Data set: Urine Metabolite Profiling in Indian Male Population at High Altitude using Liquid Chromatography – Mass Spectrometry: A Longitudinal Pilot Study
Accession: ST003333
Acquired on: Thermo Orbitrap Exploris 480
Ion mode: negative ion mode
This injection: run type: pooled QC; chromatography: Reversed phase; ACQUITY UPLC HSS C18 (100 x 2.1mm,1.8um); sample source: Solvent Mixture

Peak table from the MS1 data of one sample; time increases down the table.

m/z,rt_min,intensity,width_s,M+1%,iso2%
193.050,6.54,2.5e6,6,-,-
317.196,6.54,2.4e6,9,-,-
391.196,6.54,2.3e6,25,-,-
374.189,6.54,2.2e6,35,-,-
317.159,6.54,2.0e6,23,-,-
265.084,6.54,1.8e6,5,-,-
329.142,6.54,1.6e6,4,-,-
369.118,6.56,1.1e7,4,-,-
313.165,6.56,7.7e6,11,17,-
387.111,6.56,6.3e6,5,-,-
167.071,6.56,4.7e6,4,-,-
258.134,6.56,4.0e6,9,-,-
384.074,6.56,3.0e6,5,-,-
253.107,6.56,2.9e6,4,-,-
279.043,6.56,2.8e6,4,-,-
451.123,6.56,2.1e6,4,-,-
373.095,6.56,2.1e6,6,-,-
237.076,6.56,2.1e6,4,-,-
271.027,6.56,2.1e6,12,-,-
303.107,6.57,1.1e7,4,-,-
273.006,6.57,8.5e6,5,-,-
477.176,6.57,7.7e6,5,-,-
227.128,6.57,6.9e6,19,16,-
493.100,6.57,5.7e6,4,-,-
392.181,6.57,4.1e6,5,-,-
282.991,6.57,3.4e6,5,-,-
281.023,6.57,3.3e6,4,-,-
723.306,6.57,2.7e6,9,-,-
329.159,6.57,2.6e6,16,-,-
343.121,6.57,2.4e6,6,-,-
248.157,6.57,2.3e6,13,-,-
375.111,6.57,1.8e6,11,-,-
195.102,6.57,1.7e6,8,-,-
385.185,6.59,1.5e7,4,-,-
141.092,6.59,1.3e7,7,-,-
387.201,6.59,1.3e7,5,25,-
271.154,6.59,1.2e7,7,15,-
269.139,6.59,9.5e6,7,-,-
571.147,6.59,8.1e6,5,28,-
162.022,6.59,5.2e6,7,-,-
